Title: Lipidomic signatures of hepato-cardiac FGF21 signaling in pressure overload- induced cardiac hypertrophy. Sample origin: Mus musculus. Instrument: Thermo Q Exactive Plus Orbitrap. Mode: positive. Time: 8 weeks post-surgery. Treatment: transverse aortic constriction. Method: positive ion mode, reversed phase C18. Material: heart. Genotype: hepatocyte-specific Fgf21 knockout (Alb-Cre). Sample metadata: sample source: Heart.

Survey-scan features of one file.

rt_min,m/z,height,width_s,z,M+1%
2.52,256.1909,3.7e5,30,-,-
2.58,197.1844,3.8e5,70,-,-
2.58,209.2014,3.7e5,23,-,-
2.58,280.2383,3.5e5,9,-,-
2.71,661.4935,3.5e5,13,-,-
2.74,162.1028,5.0e5,138,-,-
2.74,256.1656,4.6e5,49,-,-
2.74,264.1820,3.6e5,62,-,-
2.77,238.2025,1.2e6,112,-,-
2.77,216.1709,9.5e5,11,-,-
2.77,230.1864,8.9e5,13,-,-
2.77,236.1867,8.5e5,112,-,-
2.77,202.1189,8.1e5,152,-,-
2.77,254.1499,7.2e5,40,-,-
2.77,171.1130,6.7e5,222,-,-
2.77,187.1079,6.3e5,57,-,-
2.77,285.1809,6.3e5,222,-,-
2.77,252.1788,6.3e5,92,-,-
2.77,163.1079,6.2e5,36,-,-
2.77,321.2537,6.2e5,195,-,-
2.77,265.2101,5.8e5,198,-,-
2.77,239.1584,5.8e5,231,-,-
2.77,211.1556,5.7e5,68,-,-
2.77,291.2067,5.6e5,305,-,-
2.77,267.2292,5.5e5,49,-,-
2.77,224.1869,5.4e5,188,-,-
2.77,279.1816,5.3e5,153,-,-
2.77,265.1659,5.2e5,110,-,-
2.77,308.1969,5.2e5,21,-,-
2.77,170.1290,5.0e5,17,-,-
2.77,283.2380,4.9e5,19,-,-
2.77,200.1478,4.9e5,11,-,-
2.77,319.2493,4.8e5,87,-,-
2.77,242.1500,4.7e5,51,-,-
2.77,304.2021,4.6e5,36,-,-
2.77,285.3344,4.3e5,17,-,-
2.77,275.1755,4.2e5,94,-,-
2.77,198.1967,4.2e5,57,-,-
2.77,236.1397,4.1e5,38,-,-
2.77,295.2604,4.1e5,30,-,-
2.77,249.2154,3.8e5,25,-,-
2.81,307.2129,4.9e5,246,-,-
2.81,233.1287,4.6e5,61,-,-
2.96,151.1121,3.7e5,28,-,-
3.09,238.1074,4.7e5,263,-,-
3.09,259.1654,4.1e5,12,-,-
3.12,202.1804,4.7e5,26,-,-
3.12,180.1578,3.9e5,85,-,-
3.15,557.3992,6.1e5,148,-,-
3.15,880.6218,4.1e5,21,-,-
3.15,178.1077,3.9e5,28,-,-
3.18,705.5203,3.9e5,21,-,-
3.18,298.2126,3.7e5,9,-,-
3.18,338.3419,3.6e5,11,-,-
3.18,188.1648,3.5e5,23,-,-
3.21,340.3938,5.3e5,191,-,-
3.24,543.3836,4.3e5,58,-,-
3.24,749.5464,4.0e5,21,-,-
3.27,702.6236,5.3e5,78,-,-
3.34,236.1397,4.3e5,13,-,-
3.34,617.4673,3.8e5,54,-,-
3.37,157.0973,4.0e5,28,-,-
3.40,839.5643,5.9e5,7,-,-
3.40,331.2493,4.7e5,38,-,-
3.40,256.1657,3.9e5,19,-,-
3.43,293.2448,5.3e5,68,-,-
3.43,228.1497,4.8e5,141,-,-
3.43,180.1578,4.5e5,11,-,-
3.43,186.1280,4.3e5,37,-,-
3.46,816.7204,7.8e5,75,-,-
3.46,212.1476,4.8e5,171,-,-
3.46,178.0865,4.6e5,86,-,-
3.46,187.1079,3.9e5,17,-,-
3.49,681.6513,9.5e5,81,1,39
3.49,317.2337,4.2e5,146,-,-
3.52,302.2227,5.3e5,301,-,-
3.52,269.1761,4.7e5,179,-,-
3.52,162.1028,4.3e5,45,-,-
3.56,309.2172,5.5e5,231,-,-
3.56,283.2016,5.1e5,133,-,-
3.59,187.1232,5.0e5,246,-,-
3.59,321.2762,4.6e5,159,-,-
3.59,268.2383,4.5e5,84,-,-
3.59,272.2122,3.8e5,13,-,-
3.62,222.1678,7.8e5,41,-,-
3.62,162.1121,6.5e5,80,-,-
3.62,202.1803,4.5e5,43,-,-
3.62,252.1788,4.1e5,11,-,-
3.62,228.1345,3.9e5,45,-,-
3.65,151.1120,4.0e5,35,-,-
3.65,310.2125,3.5e5,15,-,-
3.68,267.2291,4.8e5,34,-,-
3.68,152.1265,4.6e5,175,-,-
3.71,242.1500,3.8e5,13,-,-
3.74,159.1211,4.2e5,17,-,-
3.74,705.5199,4.1e5,34,-,-
3.77,162.1123,6.3e5,69,-,-
3.77,249.2154,3.9e5,26,-,-
3.77,280.2382,3.8e5,15,-,-
3.80,163.1079,3.9e5,22,-,-
